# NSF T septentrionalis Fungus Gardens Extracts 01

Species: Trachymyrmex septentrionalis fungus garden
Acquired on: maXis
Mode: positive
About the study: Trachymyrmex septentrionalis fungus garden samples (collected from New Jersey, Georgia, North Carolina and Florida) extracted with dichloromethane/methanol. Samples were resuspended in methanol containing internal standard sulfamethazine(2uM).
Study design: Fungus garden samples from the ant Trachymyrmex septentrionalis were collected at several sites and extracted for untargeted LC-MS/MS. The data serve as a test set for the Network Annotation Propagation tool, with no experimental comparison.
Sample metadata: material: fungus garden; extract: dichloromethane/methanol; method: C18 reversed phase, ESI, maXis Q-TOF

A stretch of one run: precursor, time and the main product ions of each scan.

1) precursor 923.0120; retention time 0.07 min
strong (>30%): 922.0082
medium (5-30%): 921.9024 923.0230

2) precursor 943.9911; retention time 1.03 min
strong (>30%): 943.9886
medium (5-30%): 212.0376 255.0800 290.0952 417.3096 479.0968 488.2327 491.4682 498.1555 502.1302 542.0966 545.5836 589.6838 601.0639 609.1013 617.6194 642.0375 648.0829 653.0538 664.0145 668.3730 676.1329 696.4737 751.1561 795.9731 797.4817 901.9858 903.0206

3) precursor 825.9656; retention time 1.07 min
strong (>30%): 825.9755
medium (5-30%): 243.0855 283.1069 286.1442 321.9888 357.1888 360.0396 377.0092 422.5005 433.0469 435.0467 446.9933 473.4779 508.1619 570.0936 584.0374 586.5392 589.3358 626.0822 629.1030 647.9999 686.8546 690.0259 704.0704 704.9209 708.0364 737.0637 822.0042

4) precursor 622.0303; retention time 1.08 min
strong (>30%): 622.0232
medium (5-30%): 234.9516 243.9978 281.1080 290.9338 315.1445 316.9673 333.0512 335.0889 338.9933 346.0515 356.1095 380.9540 380.9857 389.1156 399.2166 434.9919 439.1349 441.1476 441.8663 455.9780 456.0072 464.1334 540.0060 558.1689 558.9954 566.9892 589.1441

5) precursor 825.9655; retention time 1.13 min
strong (>30%): 825.9719
medium (5-30%): 315.0060 360.1389 384.9056 388.1508 401.9944 453.0112 457.1828 460.9619 461.1688 469.1234 469.5235 473.4255 479.1176 485.2407 502.8770 508.0739 533.5463 552.2043 567.0770 570.7582 581.9298 594.1346 637.0939 650.8480 662.8873 822.0494 823.0318

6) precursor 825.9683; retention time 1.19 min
strong (>30%): 825.9692
medium (5-30%): 190.0474 221.0750 260.0588 338.0737 435.0707 455.0273 459.0325 485.0982 488.0546 515.0099 552.1366 586.0226 596.8324 620.9016 622.4320 638.0701 651.8850 657.1192 680.0820 693.9892 714.1458 741.1848 821.8393
weak (<5%): 483.8694 509.5554 724.9695 823.0324

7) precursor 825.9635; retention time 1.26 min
strong (>30%): 825.9690
medium (5-30%): 255.1234 454.0348 460.9990 493.0132 533.0626 538.0992 545.1151 574.9716 577.0380 579.0437 599.0292 635.9531 640.9810 642.1078 684.2009 818.1152 822.0133 823.0178
weak (<5%): 428.4940 469.0499 492.0117 502.0790 539.9431 582.9357 617.4195 654.1771 691.0064

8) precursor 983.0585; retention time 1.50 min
strong (>30%): 922.0125
medium (5-30%): 204.0863 281.1851 399.9835 478.0081 488.0719 493.0440 526.9594 527.9869 585.0555 588.6151 628.7609 633.0589 635.1191 649.1166 653.0075 667.8074 684.8464 718.6616 727.0181 739.0096 757.9106 778.9725 779.0151 830.2444 845.0951 891.0114 923.0192

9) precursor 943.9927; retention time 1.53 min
strong (>30%): 943.9871
medium (5-30%): 225.0698 286.9761 333.0533 359.0177 363.1743 419.0884 433.4852 434.3156 441.9355 463.0475 475.0190 543.0279 558.9664 621.0674 632.1263 639.2309 669.3843 708.5665 736.0542 740.3875 746.1608 748.9569 780.5150 811.9540 902.0010
weak (<5%): 491.1101 740.9491

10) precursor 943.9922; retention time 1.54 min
strong (>30%): 943.9935
medium (5-30%): 286.1309 291.0891 338.0608 383.0648 397.4446 433.4734 445.9511 507.1440 508.1080 585.0347 630.0190 634.6697 640.0940 652.9680 657.9634 660.9485 684.4297 692.8005 695.8564 705.2780 711.2578 724.4604 766.0275 776.0563 792.2792 858.8621 901.9916

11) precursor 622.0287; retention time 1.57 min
strong (>30%): 622.0302
medium (5-30%): 208.9617 257.0660 263.0490 269.1085 279.1170 316.9897 329.0620 345.8505 353.1483 364.1112 381.0869 394.0309 405.1763 413.2609 413.9745 414.9642 415.9639 421.0728 440.0312 453.0948 475.9939 483.9196 499.1920 540.0092 547.0494 558.0153 602.0173

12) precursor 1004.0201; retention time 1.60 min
strong (>30%): 922.0238 944.0017
medium (5-30%): 229.1097 356.1419 368.9764 379.1194 380.1414 416.9850 471.1617 475.4791 509.5770 591.9573 593.0739 628.7983 654.1273 671.0195 689.9207 698.0958 743.5394 769.9668 770.8887 776.1456 780.9586 806.4937 814.8824 872.7700 876.8770 889.0394

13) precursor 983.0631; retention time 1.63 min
strong (>30%): 922.0057
medium (5-30%): 210.1345 240.0936 297.1310 301.1033 327.1387 397.9880 404.0072 423.4810 456.1325 505.0506 528.0275 551.7819 562.5239 615.0161 642.1144 670.0253 675.0539 700.2642 710.7990 753.9807 760.1169 764.9668 876.9964 922.1670 922.9935 924.0038 943.9902

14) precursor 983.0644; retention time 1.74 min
strong (>30%): 922.0057
medium (5-30%): 293.0974 353.1822 455.1115 467.4357 577.4599 595.9382 643.0516 643.8596 711.8750 733.9637 736.8972 750.5064 769.0402 774.1639 806.1393 816.9530 841.8147 865.0413 866.9434 901.1245 914.8470 923.0132 924.0061 943.9764

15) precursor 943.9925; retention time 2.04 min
strong (>30%): 943.9854
medium (5-30%): 199.0405 217.0406 259.0891 280.0803 284.1697 358.0562 362.0973 395.4783 454.7246 473.4612 578.8516 581.0317 599.5596 628.0082 628.8904 648.7844 655.5031 661.5692 682.0032 699.0042 721.2031 726.5378 757.3207 766.0236 774.1079 796.5410 846.0480

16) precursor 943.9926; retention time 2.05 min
strong (>30%): 943.9944
medium (5-30%): 323.1208 382.0619 385.0480 431.1627 480.5006 487.8515 511.0130 569.9775 580.4687 613.0103 613.9372 631.0778 632.9651 636.0462 657.8983 680.4331 688.4832 699.8649 713.9816 727.1425 734.8719 762.9749 902.0058
weak (<5%): 265.1466 423.0144 442.4815 508.4907

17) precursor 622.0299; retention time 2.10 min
strong (>30%): 622.0329
medium (5-30%): 177.0932 256.9866 259.0507 287.0833 307.1099 315.0533 331.9493 347.0381 364.9515 392.1542 434.1102 437.0664 450.8565 476.0123 477.0117 477.9895 484.2055 498.0500 509.1217 509.5023 523.0158 540.0020 557.9969 594.1456 595.0230
weak (<5%): 249.0338 403.8292

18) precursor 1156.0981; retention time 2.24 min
strong (>30%): 943.9918
medium (5-30%): 235.0981 297.1337 847.6126 926.0626 944.9917
weak (<5%): 551.4501 580.4783 606.5654 615.3452 719.5453 741.9389 808.4933 945.7786 946.0674 946.1245 951.9120

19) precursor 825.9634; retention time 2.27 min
strong (>30%): 825.9647
medium (5-30%): 198.0885 244.0514 315.1129 315.1511 368.0816 426.0741 431.0427 431.1001 465.1166 482.0004 484.5578 492.9833 493.0271 510.4774 534.8213 563.3029 581.9459 587.7975 591.1050 602.1093 613.0532 618.0375 628.6895 650.0615 677.9814 736.9790 822.0170

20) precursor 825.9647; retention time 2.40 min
strong (>30%): 825.9654
medium (5-30%): 279.0970 289.1005 307.0211 323.1069 400.0605 401.0003 407.1717 431.0654 485.0427 498.2285 510.1055 519.2084 525.1170 542.9213 551.0294 557.9139 597.1549 599.1498 607.1134 607.4778 612.0413 614.2332 628.1026 644.9655 648.4830 697.2004 822.0128

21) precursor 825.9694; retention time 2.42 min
strong (>30%): 273.0945 825.9634
medium (5-30%): 265.2558 304.0792 369.0450 397.2005 443.1898 481.0173 483.4944 490.0318 558.0879 559.1774 559.8484 560.1833 561.1074 567.0929 569.1705 569.4585 578.6855 583.2049 620.6148 629.1541 666.4392 691.0651 693.9777 696.9641 700.0850 824.0823

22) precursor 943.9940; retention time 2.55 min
strong (>30%): 943.9898
medium (5-30%): 279.0853 289.1484 322.1350 327.1665 331.1755 373.1257 387.0381 470.0486 500.1647 507.4951 546.1571 546.5492 580.0181 609.6293 623.9312 642.9926 657.5630 670.9872 679.2116 686.0755 700.0887 704.4902 712.6133 757.0858 823.8510 847.2520 940.2883

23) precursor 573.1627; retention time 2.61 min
strong (>30%): 293.1750 295.0796 301.0754
medium (5-30%): 226.0911 241.1381 248.0778 256.0815 258.0359 279.0875 280.0902 281.1090 291.1166 293.0918 295.1119 295.1431 297.0861 297.1252 298.0952 298.1227 323.1773 326.0144 355.0669 432.3008 473.1636 495.0909 500.0500 510.0114 538.3090

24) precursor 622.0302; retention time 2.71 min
strong (>30%): 622.0261
medium (5-30%): 193.0671 223.0699 237.0699 259.1247 283.1222 293.0969 295.0793 319.0905 321.1339 344.0582 345.1660 349.1252 351.1214 369.0488 369.1266 373.9574 389.6852 391.1390 397.1200 410.1671 446.1478 487.2273 494.0964 495.1841 502.0923 540.0001 564.1324

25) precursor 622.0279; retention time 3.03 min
strong (>30%): 540.0027 622.0216
medium (5-30%): 187.0798 195.0375 235.1037 254.1083 283.1214 292.9894 298.1418 315.1189 320.0868 337.1156 341.1950 365.0280 391.1291 411.1968 411.4722 414.9491 429.0440 433.2767 462.8203 477.9887 494.1255 497.1830 533.1730 537.2553 566.2055 579.1570

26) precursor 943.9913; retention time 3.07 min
strong (>30%): 943.9974
medium (5-30%): 264.0885 329.1064 345.1688 367.0817 375.9964 395.1621 401.1675 424.4744 442.4812 501.0998 508.1740 508.5095 532.2577 577.0763 579.6512 604.1008 605.1539 623.1811 658.1876 684.1148 690.0745 695.3058 700.6041 745.1969 815.2468 830.2656 901.9978

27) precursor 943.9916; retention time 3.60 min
strong (>30%): 336.0743 349.1897 419.2505 424.4774 459.2906 463.0732 473.2128 479.1564 499.0941 525.9985 552.2501 582.1395 583.2017 584.5804 585.3204 586.1294 595.2231 598.2518 642.1696 677.9670 691.2664 698.0595 714.3189 734.8866 767.1655 772.1998 830.2598 892.7557

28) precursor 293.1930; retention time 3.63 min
strong (>30%): 212.0932 230.1051 248.1246 257.1167
medium (5-30%): 170.0084 177.0763 181.1549 187.0737 193.1083 194.0824 203.0993 210.1123 221.0831 221.1090 231.1132 233.0768 234.1077 236.0999 244.0971 252.1144 255.0707 260.1385 267.1116 275.0734 276.0887 277.0757 277.0971 291.1143

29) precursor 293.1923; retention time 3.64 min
strong (>30%): 212.0923 230.1061 248.1164 257.1159
medium (5-30%): 181.1042 187.1446 194.0888 199.1119 200.0997 201.0498 213.0974 216.0911 216.1170 220.0940 230.0782 231.0782 231.1078 231.1392 234.1212 243.0811 243.1347 249.1219 252.1044 259.1183 274.1412 276.1288 281.8695 291.1502

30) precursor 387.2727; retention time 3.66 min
strong (>30%): 205.1312
medium (5-30%): 178.1212 206.1315

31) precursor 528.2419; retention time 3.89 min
strong (>30%): 526.2890 528.2403
medium (5-30%): 190.0472 191.0791 192.1036 237.1690 240.1560 243.1247 249.0227 250.0790 259.1339 261.1967 316.0407 326.1766 348.9587 349.9997 369.2123 398.1680 402.1484 410.1049 410.1700 417.1962 444.7043 465.1642 469.2608 508.2405 509.1702 513.7148

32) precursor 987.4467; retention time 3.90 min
strong (>30%): 469.2950 531.2948 533.3116 534.3080
medium (5-30%): 215.1380 225.0941 329.2032 351.1716 366.1545 401.2716 435.2839 485.2830 485.3316 497.2892 501.2857 515.2949 535.1710 539.0913 578.2740 581.6256 637.3184 650.4083 686.2601 707.3334 821.3297 845.3937 921.9918 933.0738

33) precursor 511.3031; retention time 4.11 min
strong (>30%): 353.2280 453.2628 511.3029
medium (5-30%): 178.0939 191.0359 205.1267 208.0648 222.1452 239.1717 244.1363 249.1653 263.1769 270.2745 289.1064 313.2187 333.2250 335.2294 345.6532 348.6918 369.2307 377.2036 399.7374 405.1664 454.2645 478.2626 491.3428 509.2579 509.2891

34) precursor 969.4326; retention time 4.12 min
strong (>30%): 469.2956 515.2977 516.3051 517.3098
medium (5-30%): 261.0926 309.0763 374.8674 375.1717 382.2056 451.3223 452.3267 453.2943 461.2642 470.2965 471.3205 479.2792 499.3084 518.3163 518.3466 519.3184 529.2114 547.2816 654.2394 782.2051 783.7285 784.2900 800.5880 921.9971

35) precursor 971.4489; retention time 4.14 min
strong (>30%): 517.3187 518.3193
medium (5-30%): 453.3010 471.3095 499.3036 519.3206

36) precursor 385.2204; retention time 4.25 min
strong (>30%): 385.2162
medium (5-30%): 181.0749 184.1540 194.1190 198.0495 199.0720 201.1637 203.1417 215.1373 217.1156 223.1167 225.1654 231.1341 233.1320 234.1203 239.2166 253.1554 255.9921 275.1455 311.1277 318.0397 322.0285 336.1061 347.0005 349.2141 349.2388 351.2261 364.2634

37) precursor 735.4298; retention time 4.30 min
strong (>30%): 417.3122 435.3289 453.3380 454.3368 471.3490
medium (5-30%): 174.1513 189.1620 197.1623 207.1744 211.0578 212.0880 213.1246 217.1202 247.0939 266.1568 285.2297 299.2377 325.2138 326.2216 334.1521 348.1774 436.3421 455.3383 458.7043 472.3409 476.1258 651.3694 732.3177

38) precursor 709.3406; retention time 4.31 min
strong (>30%): 533.3087
medium (5-30%): 199.1141 225.1560 233.0953 247.1310 267.1384 333.2103 344.6636 424.2915 451.2798 469.2879 470.2968 471.8220 483.2997 485.2956 487.3084 497.2973 515.2944 516.3116 527.9568 531.2981 534.3109 559.1858 583.0019 603.3140 707.3447 707.3948 709.3369

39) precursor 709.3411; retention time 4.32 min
strong (>30%): 469.2910 533.3102 534.3180
medium (5-30%): 177.0890 209.1249 228.1111 247.1361 289.1811 300.1682 321.1325 344.1558 375.0025 449.2600 452.2867 470.2945 471.2929 482.1129 485.2976 486.5781 487.3047 494.1152 497.2888 502.2332 515.2965 592.3094 621.0594 707.3568 709.3461

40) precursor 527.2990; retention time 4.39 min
strong (>30%): 469.2570 527.2977
medium (5-30%): 180.0692 182.0617 190.1664 201.1310 227.1099 228.1145 236.1403 236.9995 237.1287 241.1951 245.1594 249.1226 284.1483 310.1816 337.2236 349.2067 392.6586 423.2495 448.2718 455.2800 467.2833 511.6575 512.3592 521.2395 524.7342 525.3108

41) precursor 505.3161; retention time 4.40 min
strong (>30%): 205.1558 229.1155 254.1635 257.1182 269.1635 299.1596 309.1746 345.2069 423.2916 427.2815 428.2857 469.3010 469.3285 487.3108
medium (5-30%): 215.1422 235.1469 237.1589 249.1760 289.1641 293.2043 306.1461 327.1902 363.2641 395.2357 411.2823 451.2984 470.3026 503.3334

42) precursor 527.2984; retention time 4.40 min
strong (>30%): 469.2575 470.2580 527.2985
medium (5-30%): 193.0607 199.1299 202.1232 219.1709 268.1640 271.0934 275.1611 288.1040 290.0965 297.1293 321.2742 332.1095 341.1857 361.2004 364.1147 387.0308 389.1774 401.0529 441.2637 444.1820 447.1277 463.2230 473.1199 480.2093 511.3024

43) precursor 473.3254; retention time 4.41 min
strong (>30%): 245.1556 259.1699 285.1875 286.1866 287.1636 343.2244 353.2174 393.2836 419.2958 473.3203
medium (5-30%): 185.1352 219.1663 225.1279 233.1364 247.1630 264.1776 275.1515 275.1755 295.2084 301.2054 303.1939 304.1919 327.2061 337.2166 343.1803 355.2239 361.2227 413.3060

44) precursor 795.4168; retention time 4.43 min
strong (>30%): 517.3165
medium (5-30%): 231.0655 255.2195 263.1190 317.2186 323.2033 351.2144 357.1796 371.0058 405.2306 410.1994 425.2216 425.2705 433.1429 435.3137 453.3060 467.2769 468.9527 471.3112 472.1889 481.2445 518.3095 519.3442 539.2698 570.2263 579.1882 725.9214 793.4239

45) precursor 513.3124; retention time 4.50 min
strong (>30%): 187.1055 239.1046 480.2852 495.2780 511.2535 513.3157
medium (5-30%): 169.0938 189.1704 203.0746 207.1394 213.1249 227.1024 237.1479 252.0689 277.1764 283.1651 287.9875 289.1601 319.2369 418.2934 453.2709 457.2845 458.9900 463.0186 469.2955 497.2902 498.2993 510.3069

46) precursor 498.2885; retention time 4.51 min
strong (>30%): 337.2500 355.2614
medium (5-30%): 185.1333 189.1289 192.1085 209.1295 211.1422 217.1310 226.0742 235.1517 237.1600 249.1781 288.1397 297.1820 301.0630 319.2410 331.0784 341.2461 385.2824 403.1515 418.2446 434.2863 453.2555 481.2199 481.3012 483.2728 483.3061 495.2671

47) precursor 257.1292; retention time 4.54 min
strong (>30%): 201.1382 213.1006 214.1060 227.0810 228.0920 242.1026
medium (5-30%): 171.0885 172.0419 181.0753 184.1145 185.0692 196.1155 197.0814 199.0847 200.0891 200.1056 201.0939 205.0986 209.0706 211.0923 212.1047 214.0746 229.0936 229.1317 230.1353 241.0955 242.0660 244.1072

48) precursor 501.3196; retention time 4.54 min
strong (>30%): 501.3200
medium (5-30%): 173.1273 187.1132 197.1324 227.1395 233.1477 239.1486 258.1583 263.1807 283.1325 288.1705 307.2209 401.2802 438.2729 438.3076 449.2953 469.2811 483.3047 484.3116
weak (<5%): 199.1513 237.1604 246.9261 269.1903 277.1594 360.9117 368.1802 386.2440 409.2348

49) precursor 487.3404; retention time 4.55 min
strong (>30%): 487.3457
medium (5-30%): 189.1630 191.1045 191.1409 197.1365 209.1277 211.1522 213.1276 220.1473 221.1335 239.1801 240.1924 255.1442 269.1142 271.1687 283.1399 283.1690 283.2058 294.0374 345.2104 371.2358 377.3044 382.1685 427.2534 435.2845 467.2922 469.3285 470.3352

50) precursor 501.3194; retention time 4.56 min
strong (>30%): 501.3211
medium (5-30%): 169.0652 187.1474 203.1077 213.1310 215.1419 225.1331 243.1403 247.1157 285.1500 293.2282 297.1893 337.2133 345.2100 349.1660 372.0786 377.1511 395.1900 437.3082 439.2502 441.2617 449.2772 451.2852 466.2982 483.3021 484.3277 485.2782 499.3022

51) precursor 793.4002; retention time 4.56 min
strong (>30%): 469.2956 470.2966 515.3018
medium (5-30%): 208.0207 221.1445 229.0761 257.1322 326.0761 363.2259 369.2199 442.2998 444.3191 455.3387 467.3220 498.3538 516.3054 529.3044 539.1376 544.7700 545.3247 561.2012 611.7694 614.3242 638.1749 661.2208 667.1080 667.2089 724.2678
